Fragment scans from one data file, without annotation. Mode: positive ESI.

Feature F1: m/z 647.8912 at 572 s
           m/z  интенсивность
      227.2009             78
      639.3814             24
      647.8929            100

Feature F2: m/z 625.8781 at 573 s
           m/z  интенсивность
      625.8770            100

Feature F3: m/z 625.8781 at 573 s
           m/z  интенсивность
      227.2007             98
      617.3642             34
      625.8776            100

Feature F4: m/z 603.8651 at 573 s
           m/z  интенсивность
      603.8640            100

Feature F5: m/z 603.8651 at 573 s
           m/z  интенсивность
      227.2008            100
      603.8636             61

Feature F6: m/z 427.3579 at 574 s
           m/z  интенсивность
      409.3473             41
      427.3584            100

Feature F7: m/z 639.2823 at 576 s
           m/z  интенсивность
      639.2816            100

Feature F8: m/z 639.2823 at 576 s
           m/z  интенсивность
      561.2197             31
      565.2478              4
      569.2733              5
      589.2291              4
      597.2717             19
      621.2411             20
      639.2790            100

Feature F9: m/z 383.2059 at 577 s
           m/z  интенсивность
      327.1398              4
      383.2069            100

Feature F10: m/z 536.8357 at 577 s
           m/z  интенсивность
      227.2026            100
      528.3268             21
      536.8376             56

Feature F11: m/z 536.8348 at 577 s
           m/z  интенсивность
       54.0095             28
      149.0239             34
      205.0870             42
      206.0898              5
      279.1601             39
      280.1632              7
      301.1423            100
      302.1459             17
      361.2226              9
      363.2210              6
      383.2053             32
      384.2080              7
      492.8085              9
      495.2922              8
      512.3440              6
      514.8216             12
      515.3238              7
      517.3010             11
      517.8021              5
      522.3561             13
      534.3575              6
      536.8349             10

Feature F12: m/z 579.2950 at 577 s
           m/z  интенсивность
      301.1435            100

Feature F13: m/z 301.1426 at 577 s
           m/z  интенсивность
      301.1428            100

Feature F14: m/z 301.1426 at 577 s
           m/z  интенсивность
      301.1436            100

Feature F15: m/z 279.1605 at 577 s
           m/z  интенсивность
      279.1607            100

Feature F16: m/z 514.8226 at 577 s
           m/z  интенсивность
      227.2009            100
      506.3091             16
      514.8245             57

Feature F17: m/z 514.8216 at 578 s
           m/z  интенсивность
       54.0096             29
      149.0240             36
      205.0871             47
      206.0898              6
      227.2007              6
      279.1601             43
      280.1634              8
      301.1423            100
      302.1455             16
      353.2454              6
      361.2222              8
      364.2850             10
      383.2055             25
      470.7953             11
      473.2822             12
      490.3304              8
      492.8087             17
      493.3098              9
      495.2898             16
      495.7891              7
      512.3439              8
      514.8217             15

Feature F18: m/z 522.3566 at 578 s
           m/z  интенсивность
      522.3582            100

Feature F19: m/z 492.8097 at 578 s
           m/z  интенсивность
      227.2015            100
      484.2978             18
      492.8081             30

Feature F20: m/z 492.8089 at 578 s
           m/z  интенсивность
       54.0094             39
      130.1591              7
      149.0240             36
      205.0869             47
      227.2011             13
      279.1602             42
      280.1630              7
      301.1424            100
      302.1456             17
      383.2053             21
      448.7823             14
      451.2638             12
      451.2873              7
      459.8042              7
      462.2823              8
      468.3178             10
      470.7959             26
      471.2971             13
      473.2762             24
      473.7755             11
      490.3309             12
      492.8091             25

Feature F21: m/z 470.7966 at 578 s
           m/z  интенсивность
      227.2021            100
      462.2832             14

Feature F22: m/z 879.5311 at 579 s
           m/z  интенсивность
       54.0095             60
      149.0241             42
      205.0869             54
      227.2012             21
      279.1602             48
      301.1422            100
      448.7822             24
      470.7959             35
      473.2747             32
      492.8088             31
      495.2877             22
      522.3560             38
      579.2938             30
      786.5219             32
      791.4777             41
      830.5485             60
      831.5510             28
      835.5041             67
      836.5079             30
      874.5751             58
      875.5776             27
      879.5301             63

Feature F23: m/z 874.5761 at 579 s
           m/z  интенсивность
      227.2009             26
      857.5479             10
      874.5737            100

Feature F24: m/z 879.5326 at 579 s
           m/z  интенсивность
      227.2013              5
      228.2043              2
      862.5826              2
      879.5352            100

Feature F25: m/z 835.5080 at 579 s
           m/z  интенсивность
      835.5083            100

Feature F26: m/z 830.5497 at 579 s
           m/z  интенсивность
      227.2004             40
      813.5193             14
      830.5487            100

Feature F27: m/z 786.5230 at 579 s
           m/z  интенсивность
      227.2008             49
      769.4979             19
      786.5235            100

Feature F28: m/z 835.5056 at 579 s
           m/z  интенсивность
       54.0094             89
      149.0239             35
      205.0868             45
      227.2011             28
      279.1599             41
      301.1422             77
      448.7821             30
      451.2612             24
      470.7958             35
      522.3556             31
      703.4258             31
      742.4955             40
      747.4524             60
      748.4548             26
      769.4933             27
      786.5221             77
      787.5250             32
      791.4783             92
      792.4813             39
      830.5488             91
      831.5514             42
      835.5049            100

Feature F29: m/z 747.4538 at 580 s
           m/z  интенсивность
       54.0093            100
      149.0234             28
      205.0862             36
      227.2006             29
      279.1596             34
      301.1418             68
      448.7822             21
      470.7953             22
      472.8111             31
      473.3097             20
      492.3461             20
      494.8237             35
      495.3241             24
      497.3033             30
      516.8370             21
      659.3994             30
      698.4679             27
      703.4253             52
      704.4278             20
      725.4644             23
      742.4952             46
      747.4525             77

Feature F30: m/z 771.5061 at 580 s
           m/z  интенсивность
      771.5072            100

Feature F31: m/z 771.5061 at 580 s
           m/z  интенсивность
      591.4389              8
      609.4538            100
      771.5051             74

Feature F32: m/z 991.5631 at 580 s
           m/z  интенсивность
      991.5645            100

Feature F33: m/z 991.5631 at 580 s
           m/z  интенсивность
      697.3435              4
      829.5193              1
      991.5680            100

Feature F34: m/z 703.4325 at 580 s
           m/z  интенсивность
       54.0094            100
       68.0123             16
      130.1595             17
      149.0241             21
      205.0874             28
      227.2017             23
      279.1611             24
      301.1436             55
      429.3752             29
      470.3363             16
      472.8140             32
      473.3132             18
      475.2925             27
      494.8270             28
      495.3269             16
      497.3057             23
      609.4548             25
      610.4575             16
      615.3768             16
      659.4030             27
      698.4728             22
      703.4297             44

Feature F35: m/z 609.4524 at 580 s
           m/z  интенсивность
      609.4537            100

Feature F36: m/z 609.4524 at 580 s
           m/z  интенсивность
      591.4460             11
      609.4578            100

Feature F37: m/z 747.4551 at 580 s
           m/z  интенсивность
      227.2018              3
      575.5040              5
      747.4540            100

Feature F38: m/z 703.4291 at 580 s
           m/z  интенсивность
      227.1998              2
      703.4274            100

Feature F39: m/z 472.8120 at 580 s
           m/z  интенсивность
      227.2022            100
      472.8127             14

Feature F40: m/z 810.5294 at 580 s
           m/z  интенсивность
      810.5311            100

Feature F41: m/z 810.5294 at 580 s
           m/z  интенсивность
      184.0737             81
      774.5108            100
      792.5239             53

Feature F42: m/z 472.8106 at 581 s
           m/z  интенсивность
       54.0094            100
       68.0122             16
      149.0233             15
      205.0861             19
      227.2010             34
      250.1809             30
      279.1595             15
      301.1416             37
      409.2763             15
      428.7847             19
      429.3724             15
      439.8069             20
      442.2842             19
      448.3201             27
      450.7977             53
      451.2981             27
      453.2779             42
      453.7774             15
      461.8199             19
      464.2970             17
      470.3330             30
      472.8106             51

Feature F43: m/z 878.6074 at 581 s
           m/z  интенсивность
      133.0848              1
      227.2017             25
      861.5845              6
      878.6085            100

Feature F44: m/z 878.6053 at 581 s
           m/z  интенсивность
       54.0095             82
      227.2009             33
      250.1810             30
      301.1416             26
      409.2757             27
      428.7844             35
      431.2642             34
      448.3202             26
      450.7979             51
      451.2982             26
      453.2758             37
      472.8110             35
      703.4261             29
      747.4526             30
      790.5522             64
      791.4842             28
      795.5081             42
      834.5791            100
      835.5789             59
      839.5345             61
      840.5378             29
      878.6053             58

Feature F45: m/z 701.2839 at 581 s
           m/z  интенсивность
      701.2864            100

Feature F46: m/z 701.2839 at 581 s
           m/z  интенсивность
      581.2486              4
      608.2327              4
      623.2487              4
      637.2625              7
      651.2437              5
      669.2684             14
      669.3007              5
      701.2881            100

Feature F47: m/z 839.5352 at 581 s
           m/z  интенсивность
      839.5396            100

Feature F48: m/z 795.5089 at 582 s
           m/z  интенсивность
       54.0093             74
      227.2006             22
      250.1803             13
      301.1417             18
      409.2707             47
      428.7849             25
      429.2855             13
      431.2632             25
      450.7982             20
      453.2760             15
      702.5001             24
      707.4557             24
      729.5000             24
      746.5272             72
      747.5287             31
      751.4827             66
      752.4850             29
      765.4609             12
      773.5265             26
      790.5538            100
      791.5551             49
      795.5095             80

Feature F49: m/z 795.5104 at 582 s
           m/z  интенсивность
      595.3364              1
      795.5146            100

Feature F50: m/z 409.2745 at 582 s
           m/z  интенсивность
      407.2691              6
      409.2740            100

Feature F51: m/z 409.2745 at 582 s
           m/z  интенсивность
      165.0937             20
      221.1552             55
      227.2013            100

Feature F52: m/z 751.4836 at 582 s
           m/z  интенсивность
      551.3052              1
      751.4857            100

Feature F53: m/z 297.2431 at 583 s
           m/z  интенсивность
      297.2437            100

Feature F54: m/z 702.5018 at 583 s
           m/z  интенсивность
      133.0859              3
      227.2017             76
      685.4761             16
      702.5031            100

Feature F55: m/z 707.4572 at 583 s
           m/z  интенсивность
      707.4569            100

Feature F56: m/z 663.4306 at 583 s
           m/z  интенсивность
      663.4312            100

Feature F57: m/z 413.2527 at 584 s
           m/z  интенсивность
      413.2540            100
      413.3287              9

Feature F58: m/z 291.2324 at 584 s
           m/z  интенсивность
      291.2338            100

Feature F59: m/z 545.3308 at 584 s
           m/z  интенсивность
      363.1635              3
      487.3258              8
      545.3326            100

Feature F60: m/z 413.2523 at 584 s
           m/z  интенсивность
       54.0095            100
       68.0122             16
      130.1591             17
      149.0235              7
      205.0864              8
      210.0741              8
      227.2010             30
      228.2317              7
      279.1600              6
      279.2324              6
      297.2427              8
      301.1416             18
      319.2251              7
      355.2465             10
      369.2256             16
      391.2703              9
      397.2574              6
      399.2712             10
      408.2952              9
      409.2742             24
      410.2772              6
      413.2520             52

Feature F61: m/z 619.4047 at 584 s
           m/z  интенсивность
      619.4044            100

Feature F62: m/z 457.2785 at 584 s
           m/z  интенсивность
      275.1122              7
      457.2819            100

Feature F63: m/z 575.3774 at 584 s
           m/z  интенсивность
      575.3309             25
      575.3791            100
